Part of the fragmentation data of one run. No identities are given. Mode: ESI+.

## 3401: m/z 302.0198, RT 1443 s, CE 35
285.106 [13],
284.098 [21],
277.885 [12],
260.743 [999],
257.243 [14],
246.062 [30]

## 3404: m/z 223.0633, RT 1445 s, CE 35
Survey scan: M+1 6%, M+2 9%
210.120 [19],
209.061 [77],
208.173 [164],
207.075 [999],
205.227 [10],
183.019 [48]

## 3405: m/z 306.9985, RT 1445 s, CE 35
289.042 [26],
284.130 [26],
265.883 [999]

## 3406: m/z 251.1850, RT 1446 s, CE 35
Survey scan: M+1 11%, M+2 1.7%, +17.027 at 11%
235.962 [21],
234.991 [999],
233.122 [135],
227.943 [20],
223.010 [24],
215.037 [23],
210.183 [66],
207.133 [10],
205.108 [53],
193.165 [33],
175.001 [164],
135.029 [34],
117.052 [285],
115.083 [13],
101.069 [15],
99.073 [15]

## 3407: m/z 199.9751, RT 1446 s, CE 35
176.873 [34],
158.949 [999],
74.062 [71]

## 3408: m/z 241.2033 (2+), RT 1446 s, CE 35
464.475 [23],
343.383 [124],
342.347 [999],
223.182 [14],
140.170 [22],
123.103 [159],
84.244 [11],
81.092 [28]

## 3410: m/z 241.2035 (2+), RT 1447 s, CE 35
464.280 [23],
344.370 [27],
343.306 [220],
342.320 [999],
223.196 [47],
222.391 [14],
205.154 [11],
200.985 [23],
199.953 [32],
199.152 [25],
195.168 [61],
140.159 [42],
124.179 [18],
123.203 [161],
81.157 [36]

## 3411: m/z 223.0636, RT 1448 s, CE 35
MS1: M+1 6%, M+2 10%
209.006 [93],
207.115 [999]

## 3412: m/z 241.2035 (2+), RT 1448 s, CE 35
464.450 [23],
343.294 [188],
342.309 [999],
223.166 [11],
140.189 [36],
124.138 [15],
123.127 [177],
95.149 [10],
81.087 [29]

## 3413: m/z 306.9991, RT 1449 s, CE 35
289.019 [45],
283.763 [78],
282.717 [28],
265.900 [999]

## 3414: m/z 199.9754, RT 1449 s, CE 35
176.816 [28],
158.981 [999],
100.202 [21],
74.151 [62]

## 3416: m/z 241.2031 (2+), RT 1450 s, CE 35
464.452 [26],
344.302 [18],
343.387 [191],
342.308 [999],
224.065 [16],
223.102 [72],
222.109 [12],
200.987 [44],
199.965 [55],
199.086 [34],
196.174 [14],
195.141 [76],
140.202 [33],
124.173 [17],
123.118 [150],
81.099 [44]

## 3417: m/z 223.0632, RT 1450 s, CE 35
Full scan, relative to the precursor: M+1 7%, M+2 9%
209.092 [108],
207.086 [999]

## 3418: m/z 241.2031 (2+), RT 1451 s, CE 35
464.490 [32],
344.438 [11],
343.301 [163],
342.293 [999],
223.187 [19],
205.127 [13],
140.183 [37],
124.218 [13],
123.213 [155],
81.074 [42]

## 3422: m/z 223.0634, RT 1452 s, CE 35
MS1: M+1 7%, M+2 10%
210.035 [24],
209.066 [95],
208.148 [212],
207.050 [999],
205.195 [14],
195.233 [12],
182.965 [64]

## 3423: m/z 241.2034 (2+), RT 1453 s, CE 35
465.754 [10],
464.392 [25],
343.319 [185],
342.292 [999],
223.084 [88],
205.292 [30],
199.939 [43],
199.152 [11],
196.212 [19],
195.270 [14],
185.112 [11],
140.180 [26],
123.162 [160],
95.120 [12],
84.154 [15],
81.106 [29]

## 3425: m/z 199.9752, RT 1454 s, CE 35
176.957 [25],
159.042 [999],
74.082 [83]

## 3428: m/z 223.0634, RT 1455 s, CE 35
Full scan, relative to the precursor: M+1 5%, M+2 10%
210.027 [23],
209.060 [105],
208.148 [201],
207.066 [999],
205.206 [12],
182.979 [73]

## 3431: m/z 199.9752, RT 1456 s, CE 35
176.968 [28],
158.992 [999],
100.202 [27],
74.123 [82]

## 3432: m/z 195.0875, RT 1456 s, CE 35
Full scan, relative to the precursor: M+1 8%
180.953 [11],
179.109 [71],
178.052 [95],
172.865 [41],
168.005 [15],
164.184 [14],
160.082 [17],
155.078 [880],
152.105 [16],
151.200 [16],
139.098 [999],
138.033 [348],
134.089 [13],
122.023 [13],
110.071 [14],
90.110 [27]

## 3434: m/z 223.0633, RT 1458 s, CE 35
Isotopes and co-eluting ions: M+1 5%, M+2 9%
209.989 [24],
209.076 [110],
208.083 [200],
207.075 [999],
205.145 [13],
183.033 [60]

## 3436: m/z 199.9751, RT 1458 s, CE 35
176.895 [26],
158.919 [999],
100.138 [29]

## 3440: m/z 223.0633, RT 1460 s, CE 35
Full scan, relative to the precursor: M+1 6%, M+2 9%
210.064 [21],
209.058 [113],
208.089 [186],
207.110 [999],
204.997 [14],
182.982 [57]

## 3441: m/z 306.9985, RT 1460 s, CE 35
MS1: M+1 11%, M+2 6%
289.152 [32],
283.833 [51],
283.098 [30],
265.883 [999]

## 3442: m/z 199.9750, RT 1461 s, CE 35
176.915 [33],
158.970 [999]

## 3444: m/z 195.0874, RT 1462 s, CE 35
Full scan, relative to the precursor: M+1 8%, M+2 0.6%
179.117 [35],
178.048 [58],
173.003 [15],
164.172 [13],
160.031 [17],
155.052 [999],
152.171 [53],
151.099 [17],
150.142 [10],
139.076 [922],
138.028 [303],
134.137 [11],
114.093 [21],
111.027 [21],
90.117 [21],
89.036 [14]

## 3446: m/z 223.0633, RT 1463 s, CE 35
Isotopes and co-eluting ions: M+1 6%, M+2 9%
210.077 [20],
209.089 [95],
208.132 [211],
207.032 [999],
205.154 [13],
183.021 [66]

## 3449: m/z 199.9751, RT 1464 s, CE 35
176.912 [30],
158.974 [999],
100.165 [29],
74.097 [78]

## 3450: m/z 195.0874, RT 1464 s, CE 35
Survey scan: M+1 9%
179.139 [50],
178.102 [73],
172.916 [38],
168.123 [12],
160.166 [10],
155.086 [999],
152.168 [39],
139.098 [971],
138.122 [291],
134.139 [23],
114.022 [15],
110.121 [18]

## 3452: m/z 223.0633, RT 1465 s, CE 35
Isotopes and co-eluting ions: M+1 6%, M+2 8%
210.022 [19],
209.054 [95],
208.162 [198],
207.110 [999],
205.190 [11],
183.020 [65]

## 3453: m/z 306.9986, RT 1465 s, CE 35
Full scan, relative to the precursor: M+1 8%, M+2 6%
289.082 [14],
265.896 [999]

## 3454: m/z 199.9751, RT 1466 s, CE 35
176.856 [31],
158.990 [999],
100.110 [27],
74.095 [78]

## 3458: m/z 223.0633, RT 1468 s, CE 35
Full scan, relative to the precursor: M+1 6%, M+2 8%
210.058 [20],
209.082 [97],
208.148 [195],
207.122 [999],
205.171 [13],
183.057 [57]

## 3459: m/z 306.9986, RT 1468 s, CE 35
289.289 [28],
283.860 [36],
283.196 [42],
265.889 [999],
260.899 [11]

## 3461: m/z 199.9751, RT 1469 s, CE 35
176.951 [33],
159.018 [999],
100.115 [23]

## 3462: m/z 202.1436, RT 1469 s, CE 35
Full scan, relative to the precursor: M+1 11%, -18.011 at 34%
185.143 [15],
184.127 [999],
161.009 [148],
156.121 [38],
130.058 [39]

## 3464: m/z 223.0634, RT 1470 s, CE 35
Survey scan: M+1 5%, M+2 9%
210.053 [24],
209.069 [111],
208.092 [207],
207.075 [999],
205.175 [13],
182.998 [63]

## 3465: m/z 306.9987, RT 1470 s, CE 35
284.144 [14],
265.912 [999]

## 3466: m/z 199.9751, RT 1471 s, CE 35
176.929 [35],
158.951 [999],
74.082 [72]

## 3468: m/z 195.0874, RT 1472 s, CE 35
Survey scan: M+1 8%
179.167 [43],
178.157 [55],
172.936 [35],
168.094 [17],
164.053 [15],
160.038 [14],
154.963 [999],
152.201 [39],
150.091 [12],
139.105 [988],
138.175 [419],
134.037 [32],
111.016 [16],
90.105 [36]

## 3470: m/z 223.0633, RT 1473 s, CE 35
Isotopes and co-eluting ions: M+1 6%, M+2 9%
210.010 [23],
209.063 [96],
208.155 [209],
207.063 [999],
205.139 [10],
183.094 [56]

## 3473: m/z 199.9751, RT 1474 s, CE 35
176.853 [31],
159.010 [999],
100.140 [29],
74.047 [84]

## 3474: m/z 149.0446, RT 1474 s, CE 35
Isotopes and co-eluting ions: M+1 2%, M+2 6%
133.018 [999],
131.059 [26],
121.096 [48],
93.090 [20]

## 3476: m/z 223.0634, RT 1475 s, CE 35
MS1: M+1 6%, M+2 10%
210.126 [24],
209.036 [104],
208.061 [196],
207.091 [999],
205.193 [12],
195.097 [12],
182.966 [62]

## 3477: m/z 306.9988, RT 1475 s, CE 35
289.119 [37],
265.874 [999]

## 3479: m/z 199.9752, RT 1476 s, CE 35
176.894 [28],
159.003 [999],
74.088 [79]

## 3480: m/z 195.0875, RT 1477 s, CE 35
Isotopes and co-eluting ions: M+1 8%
179.069 [42],
178.136 [109],
172.833 [49],
168.141 [20],
163.891 [17],
160.071 [22],
155.050 [999],
151.008 [11],
138.104 [443],
134.121 [21],
90.054 [11]

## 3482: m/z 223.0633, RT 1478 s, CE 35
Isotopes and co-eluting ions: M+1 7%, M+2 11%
210.089 [21],
209.062 [100],
208.170 [196],
207.085 [999],
183.117 [55]

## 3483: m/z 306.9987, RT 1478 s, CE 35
289.127 [32],
265.951 [999]

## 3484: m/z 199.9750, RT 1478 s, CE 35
177.024 [20],
158.998 [999]

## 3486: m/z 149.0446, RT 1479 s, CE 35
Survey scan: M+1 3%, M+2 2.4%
133.018 [999],
121.129 [44]

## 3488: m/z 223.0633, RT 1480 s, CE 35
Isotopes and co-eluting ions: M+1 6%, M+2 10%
210.088 [24],
209.061 [112],
208.059 [195],
207.077 [999],
205.136 [14],
183.010 [56]

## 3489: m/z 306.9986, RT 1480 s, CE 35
289.046 [29],
265.889 [999]

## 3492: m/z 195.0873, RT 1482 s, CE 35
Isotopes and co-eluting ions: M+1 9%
186.927 [13],
186.173 [17],
181.013 [14],
179.199 [53],
178.187 [57],
172.999 [36],
160.023 [31],
154.966 [875],
139.089 [999],
138.042 [341],
134.088 [21],
111.153 [38],
89.011 [10]

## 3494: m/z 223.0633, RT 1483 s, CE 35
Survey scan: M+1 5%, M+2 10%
210.088 [22],
209.082 [98],
208.147 [197],
207.127 [999],
205.191 [12],
183.054 [66]

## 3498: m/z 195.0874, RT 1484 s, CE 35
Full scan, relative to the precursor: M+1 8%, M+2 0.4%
182.032 [16],
179.119 [49],
178.046 [51],
173.057 [14],
154.975 [999],
152.096 [28],
151.102 [19],
139.126 [835],
138.098 [364],
134.037 [16],
133.157 [17],
89.068 [12]

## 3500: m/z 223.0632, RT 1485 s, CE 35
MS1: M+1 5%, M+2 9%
210.074 [20],
209.038 [105],
208.098 [197],
207.069 [999],
205.176 [10],
183.062 [56]

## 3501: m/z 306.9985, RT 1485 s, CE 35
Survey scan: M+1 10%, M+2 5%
289.306 [34],
265.849 [999]

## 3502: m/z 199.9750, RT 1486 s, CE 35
176.877 [31],
158.997 [999],
100.054 [22],
74.051 [73]

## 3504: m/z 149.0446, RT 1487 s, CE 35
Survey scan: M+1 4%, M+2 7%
133.038 [999],
131.159 [25],
121.115 [42],
107.127 [19],
93.121 [17]

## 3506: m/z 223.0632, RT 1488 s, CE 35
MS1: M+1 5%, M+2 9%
210.030 [19],
209.078 [100],
208.141 [200],
207.095 [999],
205.230 [10],
182.963 [52]

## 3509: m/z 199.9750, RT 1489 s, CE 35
176.833 [31],
158.985 [999],
100.154 [23],
74.054 [73]

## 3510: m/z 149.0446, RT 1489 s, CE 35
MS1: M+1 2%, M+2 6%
133.031 [999],
131.080 [12],
107.073 [24],
93.107 [18]

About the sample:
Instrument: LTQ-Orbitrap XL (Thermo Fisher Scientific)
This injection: blank or medium control
Project: Physcomitrella patens metabolite analysis using stable isotopes
